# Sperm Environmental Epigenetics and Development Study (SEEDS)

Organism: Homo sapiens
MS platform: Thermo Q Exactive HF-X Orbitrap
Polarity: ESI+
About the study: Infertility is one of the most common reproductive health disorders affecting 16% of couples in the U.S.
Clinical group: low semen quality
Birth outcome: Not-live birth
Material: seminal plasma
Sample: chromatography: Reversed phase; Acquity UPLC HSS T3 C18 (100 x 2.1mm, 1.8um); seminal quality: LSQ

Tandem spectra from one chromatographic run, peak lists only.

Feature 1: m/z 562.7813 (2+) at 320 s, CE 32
83.0605, 11
84.0445, 60
84.0809, 48
86.0965, 100
101.0709, 33
102.0554, 24
110.0717, 79
129.1033, 48
130.0510, 29
136.0759, 24
140.0712, 20
147.0774, 27
156.0777, 12
185.1651, 56
195.0834, 11
203.1033, 12
212.1004, 10
213.1601, 21
231.0968, 10
241.0822, 10
505.7829, 11
618.4848, 10
618.6984, 14
625.7063, 11
678.6732, 13
692.3392, 11
782.6869, 9
880.4355, 10

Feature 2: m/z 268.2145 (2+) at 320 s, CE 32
58.0655, 21
72.0808, 3
81.0701, 7
84.0808, 19
98.0967, 8
99.0804, 5
109.1016, 2
112.1121, 34
113.1156, 2
129.1388, 7
194.6518, 6
195.6415, 5
201.6578, 3
204.1564, 3
209.6571, 3
213.1638, 4
218.1691, 2
222.1656, 3
241.6898, 7
250.6962, 25
251.1982, 8
259.2084, 14
259.7018, 45
260.2043, 14
268.2146, 100
389.2809, 5
407.2879, 6
478.3630, 5

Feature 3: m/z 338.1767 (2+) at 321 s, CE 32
70.0652, 63
84.0811, 14
96.0810, 31
108.0816, 6
110.0714, 83
112.1131, 7
129.1021, 7
187.1078, 95
193.0929, 6
267.6396, 6
278.1866, 8
293.6538, 9
306.1804, 26
315.1727, 13
329.1719, 100
329.6720, 40
334.1719, 8
443.2448, 25
471.2314, 12

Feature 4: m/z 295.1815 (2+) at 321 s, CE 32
56.0499, 23
72.0809, 36
74.0600, 64
84.0446, 46
84.0806, 25
86.0967, 21
118.0862, 24
129.1024, 100
130.1041, 7
185.0923, 9
197.1628, 7
203.1028, 18
208.8825, 8
218.8682, 10
222.1249, 9
231.1741, 7
236.8788, 12
240.1346, 36
248.9015, 9
258.1436, 9
259.1397, 11
286.1785, 8
295.1805, 16
335.2121, 7
353.2185, 10
359.2642, 14
371.2292, 14
488.3077, 14

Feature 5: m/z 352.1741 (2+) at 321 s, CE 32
70.0651, 49
96.0811, 19
110.0711, 55
119.9666, 9
187.1082, 59
229.8209, 9
302.8091, 13
306.1761, 17
329.1709, 100
329.6726, 35
443.2328, 26
524.5667, 9

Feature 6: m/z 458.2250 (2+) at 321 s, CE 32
72.0808, 79
82.0649, 13
84.0444, 34
84.0810, 44
101.0708, 16
102.0547, 13
110.0596, 17
118.0866, 17
128.0709, 20
129.1024, 100
199.0717, 12
225.0888, 10
233.1136, 18
239.1501, 19
240.1346, 26
253.0813, 22
271.0934, 18
328.1133, 30
355.1617, 15
361.2071, 17
363.1703, 15
381.1747, 13
399.1901, 10
399.6872, 31
400.1846, 10
408.6916, 10
427.1834, 15
472.2388, 13

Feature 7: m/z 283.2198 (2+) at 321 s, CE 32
51.0438, 4
55.1506, 5
58.0654, 7
79.7875, 5
83.5690, 4
84.0812, 6
98.5944, 17
98.6082, 5
112.1121, 20
121.1719, 5
129.1409, 5
152.0327, 8
154.0834, 7
157.1059, 5
242.6819, 5
256.6974, 11
265.7016, 21
267.0083, 8
268.9249, 15
268.9824, 17
274.2186, 12
274.7071, 88
275.2051, 25
283.2188, 100
285.0089, 59
286.6418, 5
301.0594, 42
508.3682, 10

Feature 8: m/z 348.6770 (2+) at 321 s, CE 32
70.0652, 38
84.0810, 28
87.3249, 7
99.4966, 7
110.0715, 27
120.0813, 54
129.1010, 18
166.0616, 16
174.9738, 22
204.1351, 33
212.9884, 12
219.0153, 20
219.6281, 26
231.1134, 34
235.1193, 16
261.0591, 100
279.0709, 19
302.7515, 9
341.1970, 11
348.6755, 73
438.2434, 8

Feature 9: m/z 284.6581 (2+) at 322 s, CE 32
84.0805, 63
84.9592, 57
86.0964, 85
88.9416, 31
88.9541, 37
110.0719, 78
112.1128, 36
142.1238, 85
156.0761, 80
241.1680, 35
255.8910, 40
268.9789, 75
270.9125, 44
287.0084, 100
302.0597, 46

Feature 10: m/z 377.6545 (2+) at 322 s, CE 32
70.0652, 100
74.0060, 12
84.0808, 6
86.0965, 18
110.0712, 38
142.0697, 7
155.1180, 19
166.0607, 11
187.0896, 24
189.1060, 5
207.1255, 6
221.0773, 6
235.1206, 28
269.6067, 6
270.6147, 36
271.1179, 7
286.0966, 16
286.6000, 12
298.6037, 10
299.1054, 5
315.1304, 9
320.1412, 8
344.1025, 5
363.6570, 86
364.1590, 34
395.1437, 6
540.2163, 16
572.1970, 5

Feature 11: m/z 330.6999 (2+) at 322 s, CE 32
56.0498, 23
72.0809, 78
74.0602, 92
84.0446, 46
84.0809, 44
86.0965, 26
90.0551, 72
129.1024, 100
140.0703, 15
168.0653, 10
183.1490, 10
185.0925, 11
189.1236, 12
203.1028, 39
231.0972, 18
240.1345, 24
258.1441, 11
263.1729, 16
272.1786, 77
272.6799, 18
313.2609, 12
330.6999, 19
371.2260, 13
430.3032, 23
454.2637, 9
472.2764, 23
559.3430, 10
571.3470, 9

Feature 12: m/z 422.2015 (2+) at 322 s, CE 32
70.0290, 6
70.0653, 100
84.0444, 9
86.0962, 9
87.0553, 23
88.0396, 18
110.0720, 6
112.0878, 5
136.0760, 8
165.0536, 6
182.0805, 18
184.0706, 6
185.0566, 5
195.0768, 5
202.0814, 5
229.1556, 27
230.0769, 5
272.1318, 4
399.1960, 5
413.6859, 5
422.1998, 7
501.2064, 4
581.1887, 8
598.2281, 6
614.3234, 12
615.2459, 17

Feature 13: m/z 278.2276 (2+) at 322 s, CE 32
50.7208, 10
58.0658, 10
62.5749, 8
63.0408, 9
70.0654, 10
84.0811, 10
84.9589, 10
110.0722, 12
112.1123, 81
116.0715, 28
116.3658, 10
129.1390, 100
129.9721, 9
136.0768, 26
149.0249, 23
203.2240, 88
204.2289, 13
205.9891, 36
260.2153, 13
299.2030, 24
317.2172, 18

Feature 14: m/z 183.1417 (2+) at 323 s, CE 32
58.0653, 17
69.0336, 25
72.9373, 47
83.0491, 24
84.9613, 14
85.0284, 18
88.9523, 15
88.9692, 20
89.9392, 16
90.9477, 26
102.9480, 20
104.9632, 63
105.0335, 34
105.9351, 50
106.9343, 15
111.0445, 19
112.1120, 25
113.0197, 16
123.0804, 22
132.9034, 14
132.9586, 92
143.0028, 13
149.9608, 14
150.9665, 100
166.0509, 29
168.9297, 16
168.9746, 13
169.8958, 18

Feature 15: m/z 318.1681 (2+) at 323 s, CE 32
59.1773, 8
84.0811, 14
84.8956, 8
85.0288, 12
96.2332, 9
110.0719, 36
112.1132, 11
125.0140, 9
156.0771, 17
203.6284, 16
277.4292, 10
286.1618, 18
295.1645, 67
295.6713, 25
309.1635, 16
318.1653, 100

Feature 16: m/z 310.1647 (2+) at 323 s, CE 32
51.4563, 8
60.0812, 10
65.4756, 8
84.0810, 9
85.0284, 100
134.4159, 7
149.0606, 35
169.2630, 9
251.0915, 19
263.9060, 13
277.9199, 11
407.2487, 10
579.7642, 9
613.4515, 9

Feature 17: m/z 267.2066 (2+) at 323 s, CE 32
55.0546, 9
58.0654, 20
75.0919, 15
81.0714, 12
84.0812, 66
95.0855, 16
98.0973, 18
105.3811, 12
112.1128, 28
127.1224, 11
129.1394, 11
134.3167, 10
140.9113, 11
212.1511, 18
221.1591, 21
240.6860, 15
249.1955, 28
249.6916, 37
250.1888, 11
258.2023, 100
258.7000, 51
267.2073, 75

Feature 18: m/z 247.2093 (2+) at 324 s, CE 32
58.0654, 23
84.0812, 23
84.0906, 5
84.9599, 9
85.0285, 11
98.0959, 4
112.1122, 35
129.1396, 6
144.1115, 5
160.1233, 5
184.9124, 6
188.1019, 7
188.6518, 41
189.1555, 6
193.1216, 5
197.1659, 12
210.1686, 8
214.9621, 5
218.9543, 4
232.9294, 9
235.1994, 6
238.6963, 100
239.1982, 25
265.1927, 7
365.2787, 23
436.3504, 6

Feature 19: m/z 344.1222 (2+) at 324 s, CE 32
70.0289, 100
74.0239, 33
88.0393, 21
110.0716, 94
130.0658, 81
132.0804, 12
146.0605, 15
159.0920, 84
170.0611, 13
188.0708, 63
205.0983, 12
206.0923, 14
225.0975, 15
235.0823, 10
236.0674, 15
253.0930, 83
254.0967, 8
263.6049, 13
271.1049, 9
312.1126, 14
321.1186, 38
321.6199, 10
335.1170, 9
344.1209, 40
350.1090, 10
368.1212, 34
483.1465, 21
572.2119, 24

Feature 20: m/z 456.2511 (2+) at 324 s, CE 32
70.0656, 6
84.0440, 4
84.0809, 15
86.0965, 32
87.0557, 7
88.0396, 11
110.0717, 46
129.1032, 15
141.1025, 8
156.1021, 5
158.0926, 6
183.1130, 8
201.1238, 100
202.1268, 5
229.1189, 13
248.1579, 12
251.1539, 4
266.1622, 12
304.9539, 4
342.1909, 5
385.2249, 7
447.2418, 5
447.7405, 5
449.5542, 5
456.2506, 36
498.2938, 5
683.3777, 10
684.3686, 9

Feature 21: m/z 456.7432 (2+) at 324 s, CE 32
70.0656, 11
72.0809, 7
84.0446, 4
84.0808, 13
86.0966, 36
88.0397, 7
110.0716, 56
129.1023, 18
141.1028, 6
156.1026, 9
176.6080, 5
183.1131, 9
201.1233, 100
201.1628, 8
202.1268, 7
229.1193, 16
248.1603, 11
251.1542, 5
266.1626, 10
302.7974, 6
322.1861, 6
343.1613, 4
385.2141, 5
399.2291, 5
437.2164, 6
456.7463, 35
683.3788, 10
684.3728, 10

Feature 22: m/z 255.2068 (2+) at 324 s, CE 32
53.2670, 11
79.0883, 10
112.1116, 60
113.3086, 11
129.0695, 24
129.1389, 100
160.9010, 18
161.0952, 13
189.0918, 43
196.5360, 12
196.9189, 14
203.2240, 54
223.0656, 29
225.0435, 43
227.0220, 23
237.0744, 13
240.9373, 30
241.0377, 29
314.2812, 11
357.8836, 11

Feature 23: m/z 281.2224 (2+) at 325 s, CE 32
72.0809, 19
85.0287, 14
86.0324, 6
105.0339, 6
106.0374, 6
112.1131, 6
243.0823, 6
250.1865, 17
265.0212, 6
272.7090, 9
273.1946, 7
281.2248, 19
283.0322, 15
299.0618, 100
300.0640, 9
336.2566, 10
491.3202, 4

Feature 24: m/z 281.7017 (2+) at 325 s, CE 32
72.0810, 25
73.0473, 5
81.0701, 7
84.0808, 5
85.0286, 24
86.0324, 8
105.0340, 13
106.0373, 8
112.1126, 7
192.0363, 5
236.0239, 14
243.0826, 11
250.1860, 25
250.6891, 8
254.0370, 6
265.0227, 7
266.9976, 8
272.7114, 9
273.1859, 12
284.0352, 5
299.0619, 100
300.0633, 27
336.2570, 17
491.3215, 6

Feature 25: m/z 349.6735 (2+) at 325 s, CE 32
81.0700, 13
84.0810, 11
97.2848, 12
174.9739, 17
219.0119, 20
219.7553, 11
261.0611, 100
262.0660, 15
267.9528, 12
277.4319, 14
279.0745, 15
370.4823, 12

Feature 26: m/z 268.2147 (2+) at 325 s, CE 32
51.6515, 8
58.0652, 24
63.0034, 10
72.0814, 9
81.0700, 11
83.0852, 8
84.0808, 34
98.0967, 9
99.0809, 10
112.1124, 51
129.1407, 12
174.0226, 15
192.0328, 40
209.6570, 34
210.0452, 14
218.0139, 18
218.1715, 27
236.0242, 96
250.6952, 33
254.0337, 60
259.2075, 13
259.7010, 58
260.2028, 22
268.2144, 100
288.8708, 9

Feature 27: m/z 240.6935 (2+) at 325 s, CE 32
55.1302, 8
58.0656, 14
72.0809, 15
72.6103, 9
81.0699, 18
84.0814, 20
99.0798, 11
112.1124, 15
167.1295, 13
169.2067, 10
184.0509, 12
192.9817, 11
211.0288, 19
214.1697, 59
214.6695, 23
222.6852, 22
223.1759, 100
223.6768, 15
226.0474, 35
227.0205, 81
228.0220, 12
229.0021, 80
231.6876, 33
232.1858, 10
239.0014, 12
240.6943, 12
243.0176, 36
259.0479, 16

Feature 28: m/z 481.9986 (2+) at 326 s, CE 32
70.0654, 61
72.0814, 25
84.0450, 33
84.0815, 49
86.0967, 65
110.0714, 77
128.1087, 20
129.1035, 54
129.1390, 36
131.0186, 20
173.1278, 100
187.1460, 78
201.1232, 33
215.1375, 21
302.7651, 29
407.2973, 33
419.8530, 25
426.5410, 22
429.7237, 20
504.2495, 39

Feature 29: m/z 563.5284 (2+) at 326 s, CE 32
83.0605, 22
84.0445, 77
84.0809, 36
86.0965, 49
101.0712, 21
102.0551, 51
110.0715, 81
129.1023, 48
130.0502, 49
140.0704, 36
147.0766, 47
167.0818, 16
184.1082, 38
185.0902, 20
194.0927, 19
212.1029, 33
213.0861, 19
226.1190, 22
241.0820, 18
470.1879, 32
523.6042, 18
556.6278, 20
556.9579, 17
559.0309, 29
559.2811, 26
559.5295, 18
563.5358, 100
583.2747, 21

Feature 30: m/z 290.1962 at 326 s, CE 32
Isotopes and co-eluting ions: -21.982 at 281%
84.0811, 35
85.0285, 82
105.0338, 51
112.1127, 23
129.1382, 42
145.0497, 38
149.1701, 23
218.8712, 34
246.0441, 61
258.2666, 24
290.1985, 100
